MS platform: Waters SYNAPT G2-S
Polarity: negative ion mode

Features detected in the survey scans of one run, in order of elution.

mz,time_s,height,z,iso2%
834.569,769,7.5e2,-,-
454.971,769,3.9e2,-,-
862.592,769,3.4e2,-,-
860.582,770,6.4e2,-,-
312.172,770,3.5e2,-,-
809.557,771,4.5e2,-,-
341.143,773,4.2e2,-,-
438.977,776,4.0e2,-,-
860.585,777,7.5e2,1,-
738.507,777,3.3e2,-,-
397.222,778,4.0e2,-,-
214.968,780,4.5e2,-,-
384.196,780,3.5e2,-,-
236.962,781,3.4e2,-,-
353.142,783,5.2e2,-,-
356.160,784,7.7e2,1,-
186.113,784,3.3e2,-,-
157.011,786,4.6e2,-,-
327.128,786,4.0e2,-,-
933.496,790,4.1e2,1,-
865.505,791,3.2e3,1,20
439.381,791,8.7e2,-,-
384.192,794,3.5e2,-,-
200.986,795,1.1e3,-,-
826.565,795,7.7e2,1,-
129.975,795,7.1e2,-,-
483.213,795,4.7e2,-,-
279.232,795,4.2e2,-,-
415.226,796,2.5e3,1,-
135.971,796,1.1e3,-,-
214.966,796,8.2e2,-,-
483.274,796,6.6e2,1,-
128.928,796,6.2e2,-,-
391.225,796,4.6e2,-,-
837.587,796,3.6e2,-,-
187.006,796,3.3e2,-,-
422.982,797,5.7e3,-,-
454.973,797,5.5e3,-,-
134.894,797,5.5e3,-,-
454.953,797,4.9e3,-,-
205.978,797,4.2e3,-,-
438.957,797,4.0e3,-,-
173.997,797,4.0e3,-,-
470.948,797,4.0e3,-,-
232.976,797,2.7e3,-,-
280.974,797,2.7e3,-,-
336.031,797,2.3e3,-,-
254.958,797,2.0e3,-,-
383.081,797,1.8e3,-,-
136.891,797,1.8e3,-,-
166.000,797,1.7e3,-,-
349.003,797,1.7e3,-,-
231.015,797,1.5e3,-,-
214.984,797,1.4e3,-,-
401.001,797,1.3e3,-,-
416.996,797,1.3e3,-,-
269.044,797,1.3e3,-,-
333.009,797,1.3e3,-,-
320.935,797,1.2e3,-,-
432.991,797,1.2e3,-,-
222.981,797,1.2e3,-,-
296.948,797,1.1e3,-,-
218.996,797,1.1e3,-,-
204.981,797,1.0e3,-,-
270.932,797,9.6e2,-,-
230.997,797,9.4e2,-,-
306.920,797,9.1e2,-,-
117.928,797,8.5e2,-,-
149.994,797,8.0e2,-,-
153.019,797,7.8e2,-,-
215.001,797,7.6e2,-,-
168.988,797,7.4e2,-,-
206.986,797,6.5e2,-,-
183.003,797,4.8e2,-,-
377.246,797,4.5e2,-,-
224.963,797,4.4e2,-,-
112.985,798,5.6e3,-,-
180.973,798,2.1e3,-,-
595.292,798,7.7e2,-,-
102.956,798,6.3e2,-,-
322.894,798,6.1e2,-,-
597.305,798,5.5e2,-,-
571.290,800,2.2e3,1,-
599.322,800,6.3e2,-,-
409.236,800,4.3e2,-,-
146.961,802,3.4e3,-,-
276.881,802,3.3e3,-,-
192.929,802,2.6e3,-,-
319.890,802,2.1e3,-,-
189.931,802,7.5e2,-,-
468.817,802,6.4e2,-,-
102.971,802,5.5e2,-,-
955.456,803,6.8e2,-,-
793.404,803,5.4e2,-,-
164.927,804,6.3e2,-,-
953.440,804,3.9e2,-,-
500.227,805,5.5e2,-,-
433.238,806,3.4e2,-,-
160.842,808,8.0e2,-,-
184.876,808,7.6e2,-,-
484.791,808,6.2e2,-,-
312.857,808,6.1e2,-,-
534.806,808,4.4e2,-,-
456.790,808,4.2e2,-,-
440.761,808,3.9e2,-,-
121.029,808,3.9e2,-,-
292.871,808,3.5e2,-,-
102.948,809,2.4e3,-,-
180.899,809,2.3e3,-,-
340.836,809,2.2e3,1,-
466.817,809,1.4e3,1,-
310.858,809,1.3e3,-,-
199.996,809,1.1e3,-,-
408.789,809,9.6e2,-,-
262.858,809,9.1e2,-,-
182.897,809,8.3e2,-,-
328.829,809,7.6e2,-,-
162.839,809,6.9e2,-,-
188.932,809,6.7e2,-,-
186.856,809,6.7e2,-,-
308.864,809,5.4e2,-,-
172.867,809,4.9e2,-,-
296.845,809,3.6e2,-,-
388.874,809,3.5e2,-,-
336.859,810,5.4e3,1,28
320.887,810,4.0e3,1,-
326.831,810,1.3e3,-,-
150.915,810,1.3e3,-,-
335.862,810,8.7e2,-,-
476.776,810,8.5e2,-,-
482.790,810,8.2e2,-,-
554.720,810,8.1e2,-,-
334.864,810,7.7e2,-,-
170.870,810,7.0e2,-,-
298.826,810,6.4e2,-,-
136.909,810,6.2e2,-,-
330.809,810,5.8e2,-,-
134.865,810,5.8e2,-,-
187.942,810,5.2e2,-,-
196.921,810,4.8e2,-,-
258.916,810,4.5e2,-,-
486.768,810,4.4e2,-,-
421.795,810,4.2e2,-,-
408.825,810,3.9e2,-,-
297.824,810,3.9e2,-,-
213.977,810,3.6e2,-,-
316.801,810,3.5e2,-,-
146.938,812,5.5e3,-,-
194.905,812,2.1e3,-,-
342.816,812,1.2e3,-,-
303.861,812,1.1e3,-,-
276.897,812,8.9e2,-,-
408.821,812,6.1e2,-,-
126.881,812,5.7e2,-,-
296.617,812,5.0e2,-,-
294.869,812,4.3e2,-,-
231.931,812,4.1e2,-,-
316.869,812,4.1e2,-,-
470.795,812,4.0e2,-,-
586.693,812,3.3e2,-,-
196.885,813,1.7e3,-,-
240.910,813,1.1e3,-,-
166.910,813,7.3e2,-,-
207.993,813,7.2e2,-,-
294.831,813,6.6e2,-,-
308.860,813,5.4e2,-,-
215.991,813,5.3e2,-,-
324.864,813,5.2e2,-,-
132.867,813,4.6e2,-,-
521.775,813,3.8e2,-,-
152.895,814,1.9e3,-,-
453.787,814,5.1e2,-,-
217.860,814,5.0e2,-,-
411.979,815,1.4e3,-,-
263.866,815,1.2e3,-,-
264.872,816,7.4e2,-,-
206.973,816,4.2e2,-,-
505.802,816,3.7e2,-,-
311.833,816,3.4e2,-,-
343.916,817,5.1e2,-,-
307.856,818,1.9e3,-,-
326.844,818,8.1e2,-,-
365.885,818,4.3e2,-,-
291.883,819,5.8e2,-,-
437.816,819,3.9e2,-,-
289.885,820,5.4e2,-,-
161.925,820,3.7e2,-,-
195.913,821,8.7e2,-,-
631.184,821,4.0e2,-,-
226.916,823,4.3e2,-,-
117.935,823,4.0e2,-,-
163.940,824,5.1e2,-,-
420.843,824,4.4e2,-,-
356.831,824,3.8e2,-,-
101.940,825,1.0e3,-,-
151.923,825,6.4e2,-,-
255.232,825,3.6e2,-,-
235.926,826,2.0e3,1,-
243.880,826,3.6e2,-,-
371.841,827,4.8e2,-,-
